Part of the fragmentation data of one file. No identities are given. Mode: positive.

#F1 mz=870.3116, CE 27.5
870.3121/5479, 334.1074/10000, 319.0839/5830, 318.0760/1450, 304.0602/1090, 290.0813/1090

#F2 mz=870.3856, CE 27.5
336.1229/10000, 321.0997/2529, 320.0916/990, 306.0762/310, 292.0966/910

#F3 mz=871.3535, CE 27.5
811.3336/730, 793.3188/740, 751.3175/780, 733.3014/1390, 721.2975/610, 565.2211/470, 423.1796/1281, 393.1703/1479, 362.1517/490, 337.1249/1331, 336.1222/2170, 335.1092/1281, 334.1074/2170, 320.0880/1080, 319.0842/1030, 225.0913/570, 207.1022/640, 205.0863/1180, 190.0622/470, 181.0860/10000, 166.0626/1000, 148.0519/610

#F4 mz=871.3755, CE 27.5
871.3748/10000, 853.3759/970, 739.3661/240, 709.3241/470, 622.3156/270, 621.3057/310, 607.2770/260, 577.3113/200, 539.2713/540, 537.2530/870, 523.2355/210, 503.2443/2300, 501.2296/1140, 493.2613/330, 492.2563/250, 487.2126/250, 466.2400/220, 465.2291/3401, 451.2117/250, 433.2383/220, 421.2386/530, 420.2309/490

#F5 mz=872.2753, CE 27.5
872.2750/4900, 352.1544/4829, 337.1302/1250, 336.1228/1230, 335.1106/380, 334.1074/10000, 320.0908/710, 319.0840/5801, 318.0760/1390, 308.1283/620, 304.0606/980, 302.0809/360, 290.0811/860

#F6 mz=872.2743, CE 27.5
872.2772/5122, 336.1219/1429, 335.1118/550, 334.1072/10000, 322.1031/370, 321.0959/900, 320.0912/2100, 319.0838/5820, 318.0756/1630, 304.0602/1240, 290.0811/1100

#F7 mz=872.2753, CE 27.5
872.2750/4900, 352.1544/4829, 337.1302/1250, 336.1228/1230, 335.1106/380, 334.1074/10000, 320.0908/710, 319.0840/5801, 318.0760/1390, 308.1283/620, 304.0606/980, 302.0809/360, 290.0811/860

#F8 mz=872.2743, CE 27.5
872.2772/5122, 336.1219/1429, 335.1118/550, 334.1072/10000, 322.1031/370, 321.0959/900, 320.0912/2100, 319.0838/5820, 318.0756/1630, 304.0602/1240, 290.0811/1100

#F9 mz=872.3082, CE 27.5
872.3113/5029, 334.1072/10000, 319.0839/5088, 318.0758/1150, 304.0600/790, 290.0807/810

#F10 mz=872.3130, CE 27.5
352.1542/4341, 337.1307/1440, 336.1225/1290, 334.1080/410, 322.1057/440, 320.0916/10000, 308.1274/580, 292.0973/380

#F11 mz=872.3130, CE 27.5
352.1542/4341, 337.1307/1440, 336.1225/1290, 334.1080/410, 322.1057/440, 320.0916/10000, 308.1274/580, 292.0973/380

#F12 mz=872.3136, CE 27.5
872.3128/5029, 352.1540/890, 334.1072/10000, 319.0838/5518, 318.0760/1140, 304.0600/870, 290.0809/930

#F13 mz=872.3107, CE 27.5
872.3116/5620, 352.1539/970, 336.1220/830, 334.1071/10000, 320.0914/2781, 319.0837/5171, 318.0757/1090, 304.0602/810, 290.0805/960

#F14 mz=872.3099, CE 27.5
872.3114/5098, 334.1070/10000, 319.0837/5161, 318.0753/1110, 304.0604/700, 290.0806/870

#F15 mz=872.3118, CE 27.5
872.3124/5771, 352.1542/1930, 337.1310/610, 336.1229/580, 334.1072/10000, 319.0837/5640, 318.0759/1030, 304.0605/800, 290.0806/940

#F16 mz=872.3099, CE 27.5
872.3114/5098, 334.1070/10000, 319.0837/5161, 318.0753/1110, 304.0604/700, 290.0806/870

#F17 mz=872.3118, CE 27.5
872.3116/5142, 352.1540/580, 334.1071/10000, 319.0837/5171, 318.0760/1230, 304.0601/810, 290.0809/930

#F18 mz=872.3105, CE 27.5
352.1541/10000, 337.1305/3169, 336.1227/2410, 322.1073/610, 320.0916/6318, 308.1276/1220

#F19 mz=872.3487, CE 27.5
872.3422/1960, 352.1543/10000, 337.1306/3201, 336.1229/2170, 334.1074/470, 322.1074/600, 320.0919/5410, 308.1276/1130

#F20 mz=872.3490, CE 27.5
872.3446/1080, 352.1541/10000, 337.1305/2959, 336.1226/1940, 334.1066/410, 322.1067/610, 320.0918/2820, 308.1278/1060

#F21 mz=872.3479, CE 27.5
872.3490/4250, 336.1225/490, 334.1073/10000, 320.0903/480, 319.0837/4170, 318.0759/840, 304.0603/680, 290.0809/640

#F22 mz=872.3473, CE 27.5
872.3456/1560, 352.1542/10000, 337.1306/2991, 336.1226/2061, 334.1071/600, 322.1070/640, 321.0958/310, 320.0906/560, 308.1278/1120

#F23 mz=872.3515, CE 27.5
352.1542/10000, 337.1302/2981, 336.1217/3359, 335.1110/1801, 334.1072/3440, 322.1071/900, 321.0924/780, 320.0901/2330, 319.0836/2371, 318.0756/450, 308.1281/1100, 290.0812/450

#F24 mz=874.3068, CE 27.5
874.3073/980, 320.0918/10000, 292.0966/350

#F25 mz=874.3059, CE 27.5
874.3069/1040, 320.0916/10000, 292.0964/320

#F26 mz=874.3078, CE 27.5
874.3071/1730, 320.0916/10000, 292.0962/390

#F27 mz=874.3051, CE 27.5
874.3073/960, 320.0917/10000

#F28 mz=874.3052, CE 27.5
874.3063/1170, 320.0916/10000, 292.0963/350

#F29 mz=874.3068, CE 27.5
874.3064/800, 320.0917/10000

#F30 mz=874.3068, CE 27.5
874.3077/1130, 320.0917/10000, 292.0967/310

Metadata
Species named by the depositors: Coptis chinensis
MS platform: Q Exactive
Dataset: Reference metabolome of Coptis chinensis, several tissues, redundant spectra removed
